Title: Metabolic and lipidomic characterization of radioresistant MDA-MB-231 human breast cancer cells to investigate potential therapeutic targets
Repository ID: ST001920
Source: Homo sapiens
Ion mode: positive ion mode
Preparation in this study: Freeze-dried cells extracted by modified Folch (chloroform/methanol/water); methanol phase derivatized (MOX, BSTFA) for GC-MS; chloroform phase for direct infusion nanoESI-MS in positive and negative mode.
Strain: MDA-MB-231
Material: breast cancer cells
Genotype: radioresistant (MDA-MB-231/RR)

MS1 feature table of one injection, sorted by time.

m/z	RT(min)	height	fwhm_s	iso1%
805.4	0.31	2.4e4	1	-
608.9	0.31	2.3e4	0	-
831.3	0.31	2.2e4	5	-
812.6	0.31	2.0e4	4	-
707.5	0.31	2.0e4	9	-
829.7	0.31	1.9e4	1	-
608.6	0.32	3.0e4	4	-
1034.1	0.32	2.3e4	3	-
747.5	0.32	2.3e4	9	-
644.8	0.32	2.2e4	1	-
1015.2	0.32	2.0e4	4	-
807.8	0.32	1.9e4	3	-
1101.3	0.32	2.8e4	1	-
1034.6	0.32	2.7e4	2	-
812.9	0.32	2.5e4	2	-
826.3	0.32	2.3e4	3	52
612.1	0.32	2.2e4	5	-
631.1	0.32	1.9e4	1	-
522.5	0.32	2.6e4	2	-
806.5	0.32	2.1e4	8	-
624.6	0.32	2.1e4	4	-
617.1	0.32	2.0e4	2	-
818.1	0.32	3.5e4	14	-
809.8	0.32	2.1e4	7	-
791.0	0.32	1.9e4	4	-
585.1	0.32	2.7e4	6	-
782.9	0.32	2.6e4	1	-
612.0	0.32	2.5e4	4	-
806.2	0.32	2.2e4	2	-
757.9	0.32	2.1e4	2	-
1038.5	0.32	2.0e4	4	73
731.9	0.32	2.0e4	6	-
813.4	0.32	1.9e4	5	-
594.3	0.33	3.6e4	7	-
1168.2	0.33	3.5e4	1	-
823.7	0.33	2.8e4	6	-
797.8	0.33	2.2e4	1	-
1041.9	0.33	2.1e4	8	-
707.6	0.33	1.9e4	4	-
1036.1	0.33	3.5e4	10	-
831.8	0.33	3.0e4	1	-
615.1	0.33	2.7e4	8	-
832.7	0.33	2.6e4	4	-
625.8	0.33	2.3e4	9	-
772.6	0.33	2.1e4	10	-
834.5	0.33	2.0e4	1	-
986.2	0.33	2.6e4	4	-
795.8	0.33	2.2e4	8	-
533.1	0.33	2.1e4	5	-
1130.1	0.33	2.0e4	1	-
719.5	0.33	1.9e4	3	-
766.6	0.33	1.9e4	1	-
1036.7	0.33	3.2e4	8	-
776.5	0.33	3.1e4	2	-
1009.8	0.33	3.0e4	6	-
824.0	0.33	2.4e4	8	-
944.9	0.33	2.0e4	1	-
832.3	0.33	1.9e4	2	-
692.3	0.33	1.9e4	3	-
593.1	0.33	3.6e4	2	-
625.1	0.33	2.4e4	6	-
806.6	0.33	2.3e4	4	-
766.4	0.33	2.1e4	10	-
703.3	0.33	2.0e4	1	-
792.6	0.33	1.8e4	3	-
577.7	0.34	3.4e4	2	-
746.7	0.34	3.0e4	1	-
775.8	0.34	2.8e4	16	-
612.9	0.34	2.7e4	5	-
744.4	0.34	2.2e4	5	76
791.2	0.34	2.2e4	1	-
735.5	0.34	1.9e4	4	-
778.2	0.34	1.9e4	8	80
986.8	0.34	1.9e4	3	-
1085.4	0.34	1.9e4	1	-
775.0	0.34	3.3e4	10	-
733.2	0.34	3.0e4	2	-
623.2	0.34	2.6e4	13	-
1035.3	0.34	2.3e4	3	-
614.8	0.34	2.1e4	4	-
586.1	0.34	2.0e4	10	-
746.5	0.34	3.3e4	2	-
718.4	0.34	3.1e4	4	42
684.2	0.34	2.4e4	1	-
675.9	0.34	2.4e4	5	-
835.2	0.34	2.2e4	2	-
1037.7	0.34	2.1e4	10	-
828.6	0.34	1.9e4	9	-
768.4	0.34	3.6e4	4	-
1014.4	0.34	3.5e4	4	52
821.2	0.34	3.4e4	1	-
895.8	0.34	3.0e4	1	-
606.7	0.34	3.0e4	3	-
810.5	0.34	2.7e4	4	-
783.6	0.34	2.6e4	7	-
1040.1	0.34	2.0e4	2	-
762.6	0.34	3.4e4	4	-
744.4	0.34	2.2e4	5	-
1040.8	0.34	2.2e4	3	-
687.8	0.34	2.0e4	2	63
851.3	0.34	2.0e4	1	-
1038.8	0.35	1.9e4	2	-
850.5	0.35	1.8e4	4	-
721.3	0.35	2.8e4	6	-
814.6	0.35	2.6e4	3	-
1037.3	0.35	2.5e4	8	-
718.4	0.35	2.5e4	9	-
1041.3	0.35	2.4e4	6	-
639.2	0.35	2.3e4	3	-
598.9	0.35	1.9e4	2	-
985.4	0.35	2.7e4	4	-
706.5	0.35	2.2e4	7	-
677.0	0.35	2.2e4	1	50
1041.6	0.35	2.1e4	11	-
1025.4	0.35	2.1e4	1	-
763.5	0.35	1.9e4	9	-
894.7	0.35	1.8e4	2	-
785.4	0.35	3.5e4	12	-
832.3	0.35	2.7e4	11	81
822.1	0.35	2.4e4	12	-
807.5	0.35	2.3e4	3	-
1168.4	0.35	2.3e4	10	-
623.1	0.35	1.9e4	3	-
777.0	0.35	1.9e4	4	-
1036.5	0.36	2.9e4	2	-
626.9	0.36	2.5e4	14	-
824.5	0.36	2.5e4	12	-
793.4	0.36	2.4e4	5	-
752.4	0.36	2.4e4	3	-
480.6	0.36	2.3e4	7	-
835.4	0.36	2.1e4	7	-
824.8	0.36	2.1e4	1	-
593.8	0.36	2.1e4	2	-
600.8	0.36	2.0e4	2	-
1071.8	0.36	1.8e4	4	-
825.4	0.36	2.9e4	4	-
822.2	0.36	2.4e4	2	-
730.5	0.36	2.3e4	6	67
839.2	0.36	2.2e4	2	-
719.8	0.36	2.2e4	4	-
747.8	0.36	2.0e4	2	-
575.7	0.36	1.9e4	1	-
1053.9	0.36	1.9e4	6	-
610.8	0.36	3.5e4	6	-
986.2	0.36	2.1e4	7	69
782.7	0.36	3.3e4	3	-
815.3	0.36	3.1e4	8	-
684.0	0.36	2.2e4	8	-
579.6	0.36	2.1e4	4	-
904.6	0.36	1.9e4	1	-
764.4	0.36	3.1e4	1	-
832.0	0.36	2.4e4	8	-
1038.1	0.36	2.1e4	5	-
808.8	0.37	3.2e4	4	-
895.4	0.37	2.9e4	6	-
532.4	0.37	2.8e4	1	-
794.7	0.37	2.6e4	1	-
799.4	0.37	2.5e4	3	-
1033.6	0.37	2.3e4	3	-
691.3	0.37	2.3e4	3	-
780.5	0.37	2.1e4	10	-
612.4	0.37	2.7e4	1	64
826.1	0.37	2.4e4	10	-
811.7	0.37	2.4e4	2	82
810.3	0.37	2.3e4	13	-
1168.6	0.37	1.9e4	1	-
814.8	0.37	3.2e4	5	-
1014.6	0.37	2.7e4	1	-
748.4	0.37	2.6e4	10	-
642.1	0.37	1.9e4	4	-
640.1	0.37	1.9e4	5	-
985.3	0.37	3.4e4	4	-
625.1	0.37	2.6e4	3	-
1033.7	0.37	2.2e4	16	-
627.9	0.37	1.9e4	2	-
828.4	0.37	1.8e4	2	-
612.2	0.37	2.5e4	4	-
600.9	0.37	1.9e4	5	-
607.9	0.37	1.9e4	1	-
1025.0	0.37	1.9e4	1	-
583.0	0.37	1.9e4	5	-
830.7	0.37	1.9e4	8	-
759.6	0.38	2.5e4	1	-
596.1	0.38	2.4e4	2	-
825.2	0.38	1.9e4	6	-
687.4	0.38	1.9e4	2	-
904.2	0.38	1.8e4	2	-
590.8	0.38	1.8e4	5	-
808.5	0.38	3.2e4	4	-
797.6	0.38	2.7e4	3	-
721.5	0.38	2.3e4	3	58
564.1	0.38	2.3e4	3	-
686.1	0.38	2.0e4	5	-
1042.9	0.38	2.0e4	6	-
1038.6	0.38	1.9e4	3	97
783.9	0.38	1.8e4	4	-
735.7	0.38	1.8e4	2	-
579.3	0.38	3.0e4	8	-
609.6	0.38	2.9e4	5	-
776.5	0.38	2.4e4	1	-
